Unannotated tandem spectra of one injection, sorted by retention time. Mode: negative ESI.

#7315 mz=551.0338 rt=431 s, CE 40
M/Z	RelativeIntensity
152.995	68
253.267	51
290.986	66
326.989	83
407.007	61
410.990	66
470.993	62
490.990	100
531.010	78

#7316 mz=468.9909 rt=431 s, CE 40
M/Z	RelativeIntensity
78.958	50
110.068	17
112.985	57
196.870	24
224.853	31
224.876	29
248.960	27
264.990	26
269.213	35
270.216	28
271.225	82
284.995	21
292.984	20
378.980	23
388.988	38
400.985	16
408.993	38
428.983	30
448.990	37
468.994	100

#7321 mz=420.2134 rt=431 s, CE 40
M/Z	RelativeIntensity
78.958	100
148.956	8
152.995	3
253.217	10
284.931	3
311.214	3
352.226	47
352.989	4
353.228	3
374.244	6
400.987	5
420.214	12

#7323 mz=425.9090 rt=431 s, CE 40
M/Z	RelativeIntensity
54.046	14
67.926	18
112.985	73
190.923	16
197.153	42
218.144	66
218.171	100
221.946	48
257.047	14
261.832	18
405.988	15

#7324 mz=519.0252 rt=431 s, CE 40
M/Z	RelativeIntensity
74.940	10
78.958	33
96.968	9
96.994	11
110.975	16
115.148	10
134.046	94
150.953	11
218.166	100
252.108	10
278.985	10
283.262	16
314.986	27
334.992	11
418.991	10
438.981	12
458.997	16
478.982	11
498.999	21

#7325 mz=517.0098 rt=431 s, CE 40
M/Z	RelativeIntensity
115.106	23
115.920	21
116.995	23
186.955	20
218.767	100
218.794	90
229.991	21
292.205	19
352.983	46
359.418	26
456.982	24
496.988	30
517.004	73

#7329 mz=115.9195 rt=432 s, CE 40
M/Z	RelativeIntensity
99.925	37
100.925	1
115.920	100

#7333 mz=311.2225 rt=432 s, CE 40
M/Z	RelativeIntensity
118.965	9
146.960	56
174.955	100
213.149	3
242.944	7
243.196	3
269.212	4
290.982	6
311.223	7

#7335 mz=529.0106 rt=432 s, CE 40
M/Z	RelativeIntensity
78.054	12
78.958	12
85.049	12
219.037	100
223.908	11
267.232	18
314.983	14
382.997	15
428.993	14
448.994	18
488.995	19
529.003	47

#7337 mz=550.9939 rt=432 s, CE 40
M/Z	RelativeIntensity
78.958	48
152.995	20
219.923	100
267.235	23
326.986	37
340.984	33
346.992	25
366.997	23
372.835	20
382.982	20
442.984	16
450.985	27
483.296	18
511.005	18
530.998	34
551.000	55

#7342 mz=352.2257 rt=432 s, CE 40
M/Z	RelativeIntensity
78.958	100
352.226	38

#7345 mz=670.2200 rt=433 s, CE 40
M/Z	RelativeIntensity
78.958	30
93.945	12
112.985	31
139.144	12
220.788	46
269.212	100
466.257	90
534.245	16
571.671	15

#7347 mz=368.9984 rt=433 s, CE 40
M/Z	RelativeIntensity
136.931	38
146.960	18
164.926	94
174.955	49
178.993	15
217.049	13
219.268	100
221.001	13
232.914	30
244.984	21
252.990	20
288.990	36
298.992	13
300.254	18
300.990	16
328.980	74
340.983	19
348.989	62

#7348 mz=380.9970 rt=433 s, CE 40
M/Z	RelativeIntensity
78.958	16
116.927	15
128.017	12
152.994	37
216.989	22
219.929	88
258.731	16
271.111	14
290.984	31
294.980	14
300.990	38
306.367	15
320.996	33
340.980	100
360.992	55

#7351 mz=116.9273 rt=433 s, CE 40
M/Z	RelativeIntensity
99.925	18
100.925	2
116.928	100

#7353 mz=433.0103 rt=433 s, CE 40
M/Z	RelativeIntensity
91.999	11
219.973	11
240.988	17
268.945	32
284.973	100
296.999	14
352.986	38
372.988	38
392.982	27
412.995	52

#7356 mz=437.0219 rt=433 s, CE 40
M/Z	RelativeIntensity
78.958	13
80.964	2
110.984	9
155.107	6
157.086	5
164.927	3
167.011	11
171.102	2
185.021	4
218.091	8
251.201	15
269.212	100
416.983	3

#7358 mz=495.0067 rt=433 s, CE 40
M/Z	RelativeIntensity
78.958	29
112.985	72
152.995	21
222.961	22
250.785	19
257.313	21
267.200	41
267.232	53
290.950	69
297.241	100
326.987	31
346.939	23
350.986	21
414.986	46
434.986	21
454.993	19
473.384	22
474.988	35

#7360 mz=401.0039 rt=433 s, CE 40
M/Z	RelativeIntensity
62.082	16
78.958	37
112.984	57
216.988	19
219.024	21
219.062	34
224.871	26
228.989	22
256.983	32
264.855	21
264.990	30
266.986	20
272.994	19
276.986	17
290.985	20
296.997	18
300.990	21
312.994	18
340.983	100
352.986	26
360.990	59
380.987	68

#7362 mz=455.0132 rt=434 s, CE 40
M/Z	RelativeIntensity
112.985	21
114.988	9
143.948	8
218.137	100
222.999	9
227.201	11
287.222	16
290.986	14
326.984	11
330.998	13
354.983	12
374.990	14
394.999	11
414.980	19
434.991	30
437.099	9

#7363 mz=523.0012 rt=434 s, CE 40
M/Z	RelativeIntensity
64.885	24
78.958	37
88.909	27
112.984	65
151.997	29
229.810	24
295.228	51
374.989	25
376.989	28
378.982	30
469.108	31
482.985	36
502.994	61
522.997	100

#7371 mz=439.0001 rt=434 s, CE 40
M/Z	RelativeIntensity
58.900	13
59.013	39
78.958	48
110.984	15
196.037	13
224.853	15
224.875	13
235.926	14
241.182	29
251.204	14
252.203	13
269.213	51
270.216	100
271.218	46
287.907	12
302.986	20
338.985	28
350.988	12
352.984	17
378.988	36
398.995	26
418.998	21

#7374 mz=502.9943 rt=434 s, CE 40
M/Z	RelativeIntensity
78.958	28
92.893	18
178.919	19
220.220	100
267.197	63
267.233	65
381.311	18
414.986	21
442.991	23
463.000	21
466.258	21
495.680	20
502.995	51

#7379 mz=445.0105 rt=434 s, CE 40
M/Z	RelativeIntensity
53.905	11
57.918	10
104.952	37
157.073	10
219.016	100
240.930	18
240.988	12
252.988	15
300.987	12
320.856	12
364.986	24
384.994	33
404.990	27
425.000	18

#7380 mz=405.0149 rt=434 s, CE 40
M/Z	RelativeIntensity
62.963	39
84.085	21
132.978	19
137.909	21
172.885	49
188.170	22
200.880	100
240.989	50
260.995	38
268.869	54
268.986	23
269.132	33
276.990	22
278.985	19
281.002	34
288.991	23
324.989	29
337.116	31
344.991	27
364.988	83
384.991	41

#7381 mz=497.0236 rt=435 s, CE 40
M/Z	RelativeIntensity
59.013	5
78.958	16
112.985	4
124.921	5
135.150	4
152.995	39
171.102	9
218.273	41
227.033	6
251.202	13
269.212	100
457.006	6

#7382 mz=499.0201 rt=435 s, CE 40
M/Z	RelativeIntensity
78.958	59
104.106	31
120.911	33
152.995	98
158.977	82
218.220	30
218.264	100
224.862	71
270.216	95
290.986	48
296.167	35
314.987	65
340.983	31
418.990	38
438.988	61
478.999	40

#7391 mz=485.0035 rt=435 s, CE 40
M/Z	RelativeIntensity
218.077	100
231.920	9
288.991	9
290.982	12
357.731	10
378.982	16
404.981	8
444.988	13
463.350	8
464.995	15

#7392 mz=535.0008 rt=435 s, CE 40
M/Z	RelativeIntensity
54.927	8
78.958	35
152.994	12
171.102	12
196.039	14
251.202	14
269.212	100
270.216	28
301.780	8
410.987	11
424.347	8
466.257	92
467.262	36
494.990	13
515.005	8
534.999	29

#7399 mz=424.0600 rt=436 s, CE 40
M/Z	RelativeIntensity
78.958	21
80.025	5
152.995	31
160.984	5
175.113	9
180.161	5
181.802	5
227.201	33
288.085	100
356.073	44
373.124	5
404.992	6

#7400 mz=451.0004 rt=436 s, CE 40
M/Z	RelativeIntensity
71.071	15
72.977	16
78.957	18
110.975	33
111.059	19
191.989	17
218.985	17
253.218	54
283.228	100
283.264	99
287.010	18
293.882	19
295.039	15
340.985	19
342.988	18
350.986	18
390.986	58
410.991	24
430.976	31

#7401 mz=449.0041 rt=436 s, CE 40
M/Z	RelativeIntensity
51.922	12
124.124	10
146.961	10
214.817	10
218.075	100
218.103	21
230.854	10
240.989	21
264.991	15
281.213	19
281.248	12
388.985	23
408.986	16
428.988	29

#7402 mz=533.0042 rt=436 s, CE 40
M/Z	RelativeIntensity
77.030	33
78.958	82
90.932	38
110.982	34
146.921	40
164.085	32
211.847	33
215.989	33
267.232	46
273.951	31
295.264	56
296.266	54
340.984	43
392.982	41
452.986	49
464.286	94
472.999	53
492.994	50
507.585	34
513.013	54
533.000	100

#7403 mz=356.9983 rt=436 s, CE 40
M/Z	RelativeIntensity
53.010	8
99.095	9
132.916	9
176.115	11
240.989	16
266.987	30
268.982	13
276.987	16
288.085	17
289.088	100
296.994	16
308.998	12
316.986	41
336.993	31

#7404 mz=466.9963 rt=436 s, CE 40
M/Z	RelativeIntensity
78.958	27
92.928	2
140.010	8
152.995	3
155.106	4
171.101	7
196.038	13
212.092	2
214.048	5
224.854	2
224.876	3
251.201	11
252.204	3
269.178	2
269.212	100
270.216	23
386.989	3
406.980	3
423.849	2
446.994	5
466.992	8

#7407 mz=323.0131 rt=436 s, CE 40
M/Z	RelativeIntensity
96.959	18
178.992	37
183.851	16
192.989	15
199.000	20
214.992	16
216.990	38
219.005	30
228.989	16
234.999	26
252.987	18
254.986	22
262.993	20
282.977	20
283.003	21
288.082	27
302.984	100

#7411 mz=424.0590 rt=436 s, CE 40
M/Z	RelativeIntensity
78.958	23
83.975	7
88.050	7
112.900	7
145.031	6
152.995	33
175.112	11
218.278	74
227.200	38
288.085	100
315.992	8
356.075	47
402.257	9
404.995	8

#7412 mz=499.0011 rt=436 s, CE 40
M/Z	RelativeIntensity
78.957	32
90.119	20
105.059	26
112.127	21
152.994	29
155.107	21
158.978	55
221.844	51
221.869	52
226.967	36
269.212	38
270.216	72
306.979	26
331.860	27
366.896	23
400.243	27
438.975	27
440.663	26
478.993	44
498.998	100

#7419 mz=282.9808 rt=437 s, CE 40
M/Z	RelativeIntensity
55.044	2
87.944	2
116.994	3
151.130	2
154.991	2
166.991	4
174.997	3
193.085	2
194.985	4
202.991	4
214.991	6
216.987	11
217.008	2
222.978	5
222.999	4
242.985	9
254.985	20
262.992	10
282.978	100

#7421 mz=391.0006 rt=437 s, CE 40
M/Z	RelativeIntensity
266.987	100
286.990	33
302.987	82
322.994	32
330.980	74
340.981	43
350.990	100
370.988	83

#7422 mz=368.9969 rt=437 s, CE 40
M/Z	RelativeIntensity
136.931	34
146.960	20
164.926	100
174.956	21
216.988	26
221.233	64
232.914	30
244.982	16
264.988	16
265.228	13
274.855	14
282.981	18
288.989	24
300.167	16
300.255	27
308.995	19
328.987	53
348.992	56

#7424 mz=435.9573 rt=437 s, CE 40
M/Z	RelativeIntensity
78.958	18
79.956	6
80.958	3
80.964	16
95.955	4
110.984	17
152.995	6
167.011	16
185.021	8
203.078	4
267.197	93
267.234	100
267.266	6
268.201	17
268.238	13
269.213	12
311.974	35

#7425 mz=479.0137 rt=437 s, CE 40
M/Z	RelativeIntensity
74.044	16
135.018	18
138.910	24
206.897	100
237.223	18
274.886	58
281.212	68
282.216	30
342.870	23
390.985	22
412.691	21
458.995	24

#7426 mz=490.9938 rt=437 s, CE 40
M/Z	RelativeIntensity
96.120	27
105.975	28
152.995	44
224.857	31
375.260	28
450.989	37
490.998	100

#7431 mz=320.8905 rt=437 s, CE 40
M/Z	RelativeIntensity
116.927	100
138.889	7
184.900	7
184.916	10
206.897	11
216.989	13
240.988	14
252.987	13
254.986	16
272.996	8
280.982	16
300.988	15

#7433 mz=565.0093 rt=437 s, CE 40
M/Z	RelativeIntensity
152.995	43
166.190	24
269.212	100
320.995	36
497.253	94

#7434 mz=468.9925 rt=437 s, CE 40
M/Z	RelativeIntensity
78.958	42
112.984	100
152.995	36
206.215	39
225.145	32
241.179	45
408.991	39
428.989	56
448.988	62
468.996	95

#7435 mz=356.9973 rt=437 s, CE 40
M/Z	RelativeIntensity
126.935	25
151.016	43
266.987	60
268.984	31
288.990	53
289.089	65
290.985	47
296.995	63
316.987	100
336.992	60

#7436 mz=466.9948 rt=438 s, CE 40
M/Z	RelativeIntensity
59.013	8
78.958	28
79.956	7
182.048	25
196.037	13
251.201	11
269.212	100
269.242	10
270.216	17
290.983	7
298.995	6
302.984	7
322.994	7
340.987	10
346.997	7
406.989	7
426.993	6
446.996	8
466.995	26

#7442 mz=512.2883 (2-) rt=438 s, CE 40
M/Z	RelativeIntensity
74.269	9
78.958	24
96.022	8
102.956	8
104.953	8
152.996	40
218.788	55
218.814	11
267.233	100
318.098	7
350.359	7
432.999	8
512.286	51
757.361	11
778.076	8

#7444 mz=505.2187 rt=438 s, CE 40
M/Z	RelativeIntensity
54.068	10
70.089	11
78.958	14
79.976	12
115.001	12
164.926	35
167.010	12
174.956	20
232.914	16
269.212	100
326.988	13
340.985	26
376.986	14
424.987	12
437.230	75
444.991	15
484.988	20

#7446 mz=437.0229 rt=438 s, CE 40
M/Z	RelativeIntensity
78.958	9
80.964	3
110.984	8
155.106	3
157.086	2
164.926	6
167.010	7
171.102	4
174.954	3
185.020	4
218.195	17
251.201	12
252.989	2
267.196	3
268.233	3
269.212	100
269.240	2
269.245	4
270.215	3
376.985	4
396.996	2
416.986	5

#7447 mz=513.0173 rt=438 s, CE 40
M/Z	RelativeIntensity
78.958	23
88.113	8
104.953	29
112.984	11
152.994	53
214.994	8
218.189	30
218.216	70
264.990	14
267.232	100
268.237	18
285.243	30
364.988	10
421.101	9
452.984	13
468.835	10
472.998	13
492.997	10

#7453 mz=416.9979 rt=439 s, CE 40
M/Z	RelativeIntensity
99.924	25
165.153	25
170.945	27
215.268	40
228.989	36
248.996	40
252.989	37
290.986	49
298.675	27
336.991	43
356.990	56
376.988	100
392.915	33
396.993	87

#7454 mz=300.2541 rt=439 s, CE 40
M/Z	RelativeIntensity
78.958	35
99.925	10
115.920	6
116.927	9
136.931	17
146.961	8
164.926	50
174.956	7
187.941	23
206.163	8
217.910	8
217.935	65
231.932	14
232.983	10
240.989	11
252.989	8
260.998	10
273.103	6
281.006	6
300.254	100

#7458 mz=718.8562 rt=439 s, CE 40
M/Z	RelativeIntensity
53.922	8
146.960	31
152.000	8
174.955	100
220.017	55
242.942	30
252.196	9
310.930	25
378.917	24
580.664	10

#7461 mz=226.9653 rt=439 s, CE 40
M/Z	RelativeIntensity
70.998	6
86.993	10
92.994	10
102.987	15
114.987	11
130.982	100
140.995	4
142.991	13
158.978	88
159.978	5
162.998	12
178.991	9
187.000	6
206.987	7

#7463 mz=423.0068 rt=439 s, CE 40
M/Z	RelativeIntensity
70.005	8
72.068	8
78.958	48
152.994	100
254.222	15
255.233	20
278.986	18
298.990	9
308.032	8
314.986	16
342.979	13
362.991	15
382.997	15
402.992	27

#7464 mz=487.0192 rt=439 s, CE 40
M/Z	RelativeIntensity
100.072	31
146.881	34
264.988	38
290.986	39
302.986	100
322.993	47
406.993	38
426.991	50
466.995	57

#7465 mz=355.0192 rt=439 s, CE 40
M/Z	RelativeIntensity
115.104	25
154.991	26
183.011	72
190.991	32
210.997	30
287.226	29
314.989	100
326.985	34
334.995	81

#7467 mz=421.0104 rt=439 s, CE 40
M/Z	RelativeIntensity
78.958	41
96.959	7
105.881	7
146.938	8
148.955	38
152.995	31
184.229	8
216.945	9
218.773	61
253.217	100
284.932	24
314.986	9
340.985	8
352.860	8
360.996	12
380.981	15
400.985	15

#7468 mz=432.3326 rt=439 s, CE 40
M/Z	RelativeIntensity
66.978	10
218.219	100
227.752	8
240.988	10
249.849	9
284.975	26
352.988	18
391.987	14
392.984	16

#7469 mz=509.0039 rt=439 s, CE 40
M/Z	RelativeIntensity
69.034	15
146.960	33
174.956	85
174.971	13
217.989	73
218.016	100
252.987	18
296.992	18
304.913	58
474.398	14
508.997	29

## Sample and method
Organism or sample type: Edwardsiella tarda
Instrument: Agilent 6470A
This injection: material: Bacterial cells; treatment: exogenous L-arginine; time: 5 h; medium: M9 minimal medium; strain: ATCC 15947; sample source: Wild-type
Title: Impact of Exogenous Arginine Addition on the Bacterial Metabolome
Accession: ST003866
